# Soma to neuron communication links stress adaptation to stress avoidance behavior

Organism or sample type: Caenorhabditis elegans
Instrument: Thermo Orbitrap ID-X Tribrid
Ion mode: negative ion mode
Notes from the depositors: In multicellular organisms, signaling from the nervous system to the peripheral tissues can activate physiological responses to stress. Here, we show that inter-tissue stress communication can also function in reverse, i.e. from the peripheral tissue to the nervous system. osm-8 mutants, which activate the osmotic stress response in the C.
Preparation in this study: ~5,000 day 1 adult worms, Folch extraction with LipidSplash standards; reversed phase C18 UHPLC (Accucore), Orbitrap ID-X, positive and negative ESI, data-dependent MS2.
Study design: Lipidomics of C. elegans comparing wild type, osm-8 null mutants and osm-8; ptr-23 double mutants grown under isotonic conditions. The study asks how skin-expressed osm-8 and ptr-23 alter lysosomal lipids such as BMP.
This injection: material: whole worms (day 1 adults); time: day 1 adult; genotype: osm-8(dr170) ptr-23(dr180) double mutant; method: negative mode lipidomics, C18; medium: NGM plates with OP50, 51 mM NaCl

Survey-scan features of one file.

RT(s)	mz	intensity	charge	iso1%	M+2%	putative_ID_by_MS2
891	699.5773	2.7e6	1	44	11
892	714.5433	1.8e6	1	46	10	C40H78NO7P [M-H]-
894	762.5433	1.2e6	1	49	23	C44H78NO7P [M-H]-
896	713.5567	9.8e5	1	35	83
897	730.5383	7.5e6	1	46	11
897	792.5536	2.1e6	1	51	14	PE 40:5, C45H80NO8P [M-H]-
897	788.5798	2.0e6	1	46	14
897	756.5537	1.7e6	-	-	-
899	845.6708	1.8e6	1	53	15	SM 41:1;O2, C46H93N2O6P [M+HCOO]-
899	595.5415	1.6e6	1	38	7	C36H71N2O4-
899	776.5798	5.4e5	1	40	-
900	726.5435	3.9e6	1	45	12	C41H77NO7P-
902	738.5434	5.7e5	1	46	-	C42H77NO7P-
903	768.5537	4.8e6	1	47	14	PE 38:3, C43H80NO8P [M-H]-
905	817.6428	1.7e6	1	49	11	C45H90N2O8P-
905	752.5590	1.7e6	1	49	12
905	784.5848	5.7e5	1	45	-	C44H84NO8P [M-H]-
906	700.5277	1.9e6	1	46	12	C39H76NO7P [M-H]-
906	872.6369	1.1e6	1	51	16	PC 38:2, C46H88NO8P [M+CH3COO]-
906	687.5197	1.0e6	1	46	14
906	884.6370	9.5e5	1	53	19	PC 39:3, C47H88NO8P [M+CH3COO]-
911	750.5432	7.7e6	1	48	11	C43H77NO7P-
911	832.5463	4.4e5	1	39	-
912	715.6086	5.3e6	1	46	12	C42H83O8-
912	740.5592	3.0e6	1	48	12
912	718.5385	1.4e6	1	45	10	PE 34:0, C39H78NO8P [M-H]-
914	718.5829	6.8e5	1	45	10
914	681.5665	4.1e5	1	40	-	C41H77O7-
915	742.5385	4.4e5	1	51	-
917	728.5592	3.8e6	1	50	10	C41H80NO7P [M-H]-
917	571.4939	2.8e6	1	39	8
918	756.5538	2.1e7	1	46	13
918	847.6527	1.5e7	1	52	16
918	830.6352	2.2e6	1	51	17	C44H85NO9 [M+CH3COO]-
920	730.5384	1.2e7	1	46	11
920	846.6212	3.2e6	1	53	15	PC 36:1, C44H86NO8P [M+CH3COO]-
920	700.5277	7.4e5	-	-	-
924	687.5196	1.1e6	-	-	-
926	702.5433	3.1e6	1	42	11
926	715.5750	4.9e5	1	42	-
926	317.1603	4.4e5	-	-	-	C15H25O7-
927	395.3889	4.7e6	1	29	4
927	768.5537	5.4e5	1	44	-	PE 38:3, C43H80NO8P [M-H]-
929	726.5436	2.2e7	1	45	11	C41H78NO7P [M-H]-
929	808.5461	7.5e5	1	52	-
929	663.5199	5.7e5	1	44	-
929	1454.0951	5.5e5	1	90	44	C82H155N2O14P2-
930	752.5587	2.1e6	1	50	18	C43H80NO7P [M-H]-
930	718.5384	7.4e5	1	43	12	PE 34:0, C39H78NO8P [M-H]-
932	688.5278	2.6e6	1	43	9
932	862.6609	2.2e6	1	52	15	C47H92NO12-
932	802.6396	5.6e5	1	50	-	C45H88NO10-
932	555.5353	4.1e5	1	35	-
934	771.6344	1.1e6	1	47	13
934	879.6791	6.5e5	1	61	14
937	872.6370	1.1e6	1	55	15	PC 38:2, C46H88NO8P [M+CH3COO]-
937	782.5693	8.1e5	1	49	13
937	523.5090	4.3e5	1	42	-
938	745.5856	1.7e6	1	43	13	C41H82N2O7P-
938	702.5428	1.3e6	-	-	-	C39H77NO7P-
938	794.5692	9.4e5	1	51	14	PE 40:4, C45H82NO8P [M-H]-
940	766.5748	4.9e5	1	47	-
941	701.5353	7.6e5	-	-	-
944	713.5353	2.7e6	-	-	-
944	810.5617	7.9e5	1	49	-
944	967.6948	6.0e5	1	60	20
946	728.5592	2.3e7	1	46	11
946	395.3889	8.6e6	1	27	4
946	770.5692	1.5e6	1	50	13	PE 38:2, C43H82NO8P [M-H]-
946	485.4569	8.1e5	1	33	-
946	738.3447	7.7e5	1	32	-
946	741.3192	6.4e5	1	30	-
946	1458.1263	5.6e5	1	99	-
947	1474.1208	5.9e5	1	95	43
947	718.5382	5.4e5	1	48	-
949	744.5540	2.1e7	1	47	12
949	654.5672	2.3e6	1	49	9	C39H76NO6-
949	690.5433	1.7e6	1	41	12	C38H77NO7P-
949	740.5589	1.3e6	1	49	9	C42H79NO7P-
949	594.5461	8.7e5	1	36	-
949	806.5690	6.1e5	1	58	-	PE 41:5, C46H82NO8P [M-H]-
949	1490.1151	4.4e5	1	85	43
950	714.5434	9.5e6	1	45	10
950	826.5565	5.4e5	1	51	-
950	657.5420	4.8e5	1	51	-
952	699.5408	1.9e6	1	50	11
952	861.6684	7.4e5	1	42	-
952	834.6213	6.1e5	1	52	-	PC 35:0, C43H86NO8P [M+CH3COO]-
953	752.5586	1.0e7	1	48	13
953	782.5693	5.3e5	1	52	-
955	872.6369	3.7e6	1	53	15	PC 38:2, C46H88NO8P [M+CH3COO]-
955	689.5354	4.2e5	-	-	-
956	831.6585	1.0e7	1	53	15
956	686.5933	2.1e6	1	43	11	C38H77NO5 [M+CH3COO]-
956	626.5721	1.0e6	1	48	-	C38H76NO5-
958	913.6611	4.8e5	1	57	-
959	695.5824	8.6e6	1	46	11	C42H79O7-
959	681.6030	1.9e6	1	46	11	C42H81O6-
959	677.5355	6.5e5	1	49	14
961	764.5589	5.9e5	1	63	-
961	794.5692	5.0e5	1	60	-	PE 40:4, C45H82NO8P [M-H]-
961	711.6137	4.7e5	-	-	-
962	742.5752	1.3e6	1	50	-
965	713.6296	1.9e6	1	41	11
965	926.6536	6.1e5	1	68	17
967	844.6507	2.3e7	1	54	15	C47H90NO11-
967	727.6086	1.0e7	1	45	13
967	716.5599	6.6e6	1	47	12
967	784.6289	3.3e6	1	56	15	C45H86NO9-
967	740.5591	2.8e6	1	45	-	C42H79NO7P-
967	847.6250	2.6e6	1	51	14
967	730.5832	1.2e6	1	44	-
967	820.6064	8.5e5	1	53	40
969	714.5436	1.0e7	1	47	-	C40H78NO7P [M-H]-
969	861.6685	4.1e6	1	56	16	C47H94N2O9P-
970	754.5745	3.9e6	1	52	12	C43H82NO7P [M-H]-
973	701.5354	1.1e7	1	48	13
973	704.5099	4.1e5	1	36	-
975	729.5907	3.1e6	1	49	12
976	732.5539	1.6e6	1	42	9
976	699.5409	1.3e6	1	43	-
976	713.6292	1.2e6	1	48	-
978	758.5692	1.2e6	1	47	11	PE 37:1, C42H82NO8P [M-H]-
978	876.6766	9.4e5	1	52	-	C48H94NO12-
978	331.1396	4.1e5	-	-	-	C15H23O8-
979	770.5692	4.0e6	1	52	14
979	893.6947	2.4e6	1	56	19
979	651.5199	1.7e6	1	43	9
981	409.4046	1.3e7	1	29	4
981	646.5638	1.6e6	1	38	10
981	824.5774	7.1e5	1	49	12
981	886.6526	5.6e5	1	60	14	PC 39:2, C47H90NO8P [M+CH3COO]-
982	742.5748	2.0e7	1	46	12
982	1486.1575	4.7e5	1	84	-
984	716.5592	1.4e7	1	43	11	C40H79NO7P-
984	860.6369	1.5e6	1	56	18	PC 37:1, C45H88NO8P [M+CH3COO]-
984	832.6422	5.0e5	1	61	9	C44H88NO7P [M+CH3COO]-
984	1460.1419	4.2e5	1	90	42
985	798.5618	6.6e5	1	42	14
990	754.5744	2.7e6	1	46	14	C43H81NO7P-
990	820.5849	9.2e5	1	54	-	PE 42:5, C47H84NO8P [M-H]-
991	758.5691	1.9e6	1	49	-
991	638.5723	1.6e6	1	42	-
991	741.5876	1.2e6	-	-	-
991	833.6735	6.2e5	1	46	-
993	671.6023	5.4e5	-	-	-
994	728.5592	9.8e7	1	46	11
994	668.5828	2.4e7	1	44	10	C40H78NO6-
994	608.5618	7.5e6	1	41	8	C38H74NO4-
994	671.5573	4.7e6	1	47	8
994	1458.1259	4.0e6	1	105	49	C82H159N2O14P2-
994	1338.1279	2.2e6	1	99	41
994	768.5437	1.0e6	1	51	10
994	644.5385	9.5e5	1	59	28
994	722.5542	4.6e5	1	49	-
994	858.6657	4.3e5	1	49	-	C48H92NO11-
994	313.0781	4.3e5	-	-	-
996	875.6840	2.0e6	1	44	-
996	796.5844	7.4e5	1	58	-	PE 40:3, C45H84NO8P [M-H]-
996	766.5745	5.1e5	1	50	-
996	728.5933	5.0e5	-	-	-
997	409.4046	1.4e6	1	26	-
997	810.5618	1.2e6	1	51	-
999	709.5979	1.4e6	1	50	-	C43H81O7-
999	1370.1542	5.3e5	1	91	44
1000	700.6090	1.7e7	1	46	10	C41H82NO7-
1000	640.5879	7.3e6	1	45	9	C39H78NO5-
1000	703.5833	3.1e6	1	41	12
1000	800.5701	1.2e6	1	59	16
1000	676.5645	1.1e6	1	40	30	C39H79ClNO5-
1000	762.6242	5.7e5	-	-	-
1002	845.6738	2.2e6	1	54	16
1002	715.5509	6.2e5	-	-	-
1002	782.6120	4.5e5	1	49	-
1002	817.5586	4.3e5	1	47	-
1004	623.5726	2.2e6	1	39	9	C38H75N2O4-
1004	756.5901	1.9e6	1	50	-
1004	784.5850	6.9e5	1	55	-
1004	890.6922	5.3e5	-	-	-	C49H96NO12-
1005	665.5356	1.9e6	1	51	13
1005	744.5903	7.8e5	1	46	-
1007	758.5693	5.2e6	1	53	13
1007	754.5744	2.7e6	1	46	-	C43H81NO7P-
1007	704.5588	5.9e5	1	44	-	C39H79NO7P-
1008	730.5749	6.4e7	1	45	11	C41H82NO7P [M-H]-
1008	858.6660	3.3e6	1	56	16	C48H92NO11-
1008	1462.1574	2.4e6	1	89	42	C82H163N2O14P2-
1008	812.5775	9.9e5	1	45	15
1008	668.5831	8.5e5	1	52	-
1008	861.6407	4.6e5	-	-	-
1008	798.6445	4.6e5	1	61	-	C46H88NO9-
1010	875.6842	7.6e6	1	56	17
1010	529.4621	1.0e6	1	42	-
1014	784.5850	1.5e6	1	48	14
1014	715.5510	4.8e5	-	-	-
1016	599.5252	2.4e6	1	42	10
1016	743.6065	4.3e5	1	55	-	C42H85N2O6P [M-H]-
1017	890.6923	3.4e6	1	58	19	C49H96NO12-
1017	830.6709	8.8e5	1	49	14	C47H92NO10-
1017	691.5511	4.3e5	1	51	-
